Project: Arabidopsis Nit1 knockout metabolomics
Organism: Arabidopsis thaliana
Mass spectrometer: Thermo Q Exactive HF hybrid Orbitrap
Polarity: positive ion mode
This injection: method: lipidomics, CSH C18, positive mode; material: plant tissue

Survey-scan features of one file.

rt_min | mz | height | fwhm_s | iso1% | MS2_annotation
10.30 | 692.6357 | 1.7e8 | 4 | 52 | C47H82NO2+
10.30 | 397.3834 | 1.3e8 | 4 | 32 |
10.30 | 697.5906 | 3.8e7 | 5 | 51 |
10.33 | 694.6420 | 2.4e7 | 4 | - |
10.33 | 840.7607 | 9.3e6 | 4 | 69 |
10.33 | 545.5090 | 5.4e6 | 4 | 43 |
10.33 | 395.3679 | 1.3e7 | 4 | 32 |
10.35 | 409.3835 | 3.9e7 | 4 | 31 | C30H49+
10.35 | 706.6511 | 1.7e7 | 4 | 50 | C48H84NO2+
10.35 | 711.6066 | 8.6e6 | 5 | - |
10.42 | 149.0236 | 4.4e7 | 8 | 9 | C8H5O3+
10.42 | 301.1415 | 1.1e7 | 7 | 17 |
10.50 | 409.3835 | 7.2e6 | 4 | 33 | C30H49+
10.51 | 149.0236 | 3.9e7 | 3 | - | C8H5O3+
10.52 | 720.6669 | 7.0e6 | 4 | 60 | C49H86NO2+
10.53 | 423.3992 | 1.6e7 | 4 | 33 | C31H51+
10.53 | 383.3678 | 1.5e7 | 4 | 32 | C28H47+
10.53 | 680.6356 | 1.2e7 | 4 | 50 |
10.53 | 725.6222 | 5.6e6 | 4 | 51 | C49H82NaO2+
10.60 | 149.0236 | 4.2e7 | 4 | - | C8H5O3+
10.63 | 149.0236 | 5.0e7 | 4 | 9 | C8H5O3+
10.65 | 842.7766 | 9.3e6 | 4 | 60 |
10.70 | 397.3835 | 1.5e8 | 4 | 32 |
10.70 | 694.6513 | 1.1e8 | 4 | 53 | C47H80O2 [M+NH4]+
10.70 | 699.6064 | 2.9e7 | 5 | 49 |
10.73 | 545.5091 | 9.1e6 | 5 | 39 |
10.76 | 149.0236 | 4.1e7 | 8 | - | C8H5O3+
10.83 | 149.0236 | 3.8e7 | 3 | - | C8H5O3+
10.87 | 149.0236 | 4.4e7 | 3 | - | C8H5O3+
10.95 | 869.8346 | 1.9e7 | 4 | 58 |
10.97 | 908.8235 | 6.4e6 | 3 | 68 |
10.97 | 874.7899 | 6.0e6 | 4 | 66 |
10.98 | 149.0236 | 4.4e7 | 7 | 9 | C8H5O3+
11.01 | 149.0236 | 4.3e7 | 4 | 9 | C8H5O3+
11.04 | 818.7767 | 1.4e7 | 3 | 62 |
11.04 | 545.5092 | 1.3e7 | 4 | 40 |
11.04 | 823.7319 | 5.4e6 | 4 | 69 |
11.11 | 149.0236 | 5.3e7 | 6 | 9 | C8H5O3+
11.14 | 545.5091 | 1.5e7 | 4 | 45 |
11.14 | 1020.8760 | 5.8e6 | 9 | 81 |
11.19 | 149.0236 | 4.4e7 | 3 | - | C8H5O3+
11.29 | 367.3365 | 1.4e7 | 4 | 27 |
11.32 | 149.0236 | 5.2e7 | 9 | 9 | C8H5O3+
11.34 | 301.1415 | 1.3e7 | 26 | - |
11.40 | 149.0236 | 4.5e7 | 3 | - | C8H5O3+
11.49 | 976.8864 | 2.8e7 | 4 | 73 |
11.54 | 149.0236 | 5.1e7 | 9 | 8 | C8H5O3+
11.58 | 149.0236 | 4.8e7 | 3 | - | C8H5O3+
11.67 | 369.3522 | 1.4e9 | 4 | 29 | C27H45+
11.67 | 724.6982 | 4.4e8 | 4 | 54 | CE 22:1, C49H86O2 [M+NH4]+
11.67 | 729.6531 | 2.4e7 | 6 | 61 |
11.67 | 1076.0160 | 1.5e7 | 5 | 89 |
11.67 | 161.1327 | 7.5e6 | 4 | 16 | C12H17+
11.67 | 243.2111 | 7.3e6 | 4 | 23 | C18H27+
11.67 | 147.1170 | 6.2e6 | 4 | 14 | C11H15+
11.67 | 175.1484 | 5.3e6 | 4 | 12 | C13H19+
11.77 | 978.9024 | 3.0e7 | 3 | 77 |
11.79 | 149.0236 | 4.7e7 | 8 | - | C8H5O3+
11.80 | 914.8705 | 5.8e6 | 3 | 76 |
11.84 | 301.1415 | 1.0e7 | 21 | - |
11.89 | 1044.9493 | 1.4e7 | 3 | 78 |
11.95 | 149.0236 | 5.6e7 | 12 | 8 | C8H5O3+
11.96 | 954.9019 | 2.7e7 | 3 | 76 |
11.97 | 916.8855 | 9.2e6 | 3 | 70 |
12.03 | 149.0236 | 5.9e7 | 3 | - | C8H5O3+
12.03 | 1046.9649 | 1.6e7 | 3 | 83 |
12.07 | 149.0236 | 6.7e7 | 6 | - | C8H5O3+
12.08 | 1128.8180 | 6.6e6 | 2 | 150 |
12.08 | 942.9018 | 1.3e7 | 3 | 71 |
12.12 | 1022.9649 | 9.3e6 | 2 | 81 |
12.12 | 150.0269 | 6.1e6 | 9 | - |
12.13 | 984.9482 | 5.9e6 | 2 | 77 |
12.17 | 970.9334 | 1.0e7 | 2 | 75 |
12.18 | 149.0236 | 6.1e7 | 4 | - | C8H5O3+
12.22 | 149.0236 | 7.8e7 | 4 | - | C8H5O3+
12.23 | 998.9647 | 5.7e6 | 2 | 78 |
12.31 | 149.0236 | 7.5e7 | 4 | 9 | C8H5O3+
12.36 | 369.3521 | 8.8e7 | 2 | 29 | C27H45+
12.36 | 1045.0064 | 2.8e7 | 2 | 74 |
12.36 | 1027.9801 | 6.0e6 | 2 | 83 |
12.37 | 150.0269 | 5.9e6 | 2 | - |
12.45 | 158.0273 | 1.5e7 | 67 | - |
12.46 | 149.0236 | 9.6e7 | 6 | 8 | C8H5O3+
12.47 | 279.1596 | 1.5e8 | 57 | 18 |
12.47 | 391.2850 | 2.8e7 | 49 | 28 |
12.47 | 205.0863 | 2.5e7 | 57 | 13 | C12H13O3+
12.47 | 366.2645 | 1.4e7 | 38 | 21 | C21H36NO4+
12.47 | 478.3900 | 6.1e6 | 39 | 31 |
12.51 | 149.0236 | 8.7e7 | 11 | - | C8H5O3+
12.57 | 150.0269 | 6.8e6 | 5 | - |
12.68 | 130.1593 | 5.0e7 | 60 | 0 | C8H20N+
12.69 | 301.1415 | 1.8e7 | 5 | 18 |
12.69 | 228.1054 | 7.6e6 | 21 | 9 | C11H18NO2S+
12.70 | 226.9519 | 8.4e6 | 3 | 3 |
12.71 | 186.0585 | 4.2e7 | 3 | 7 |
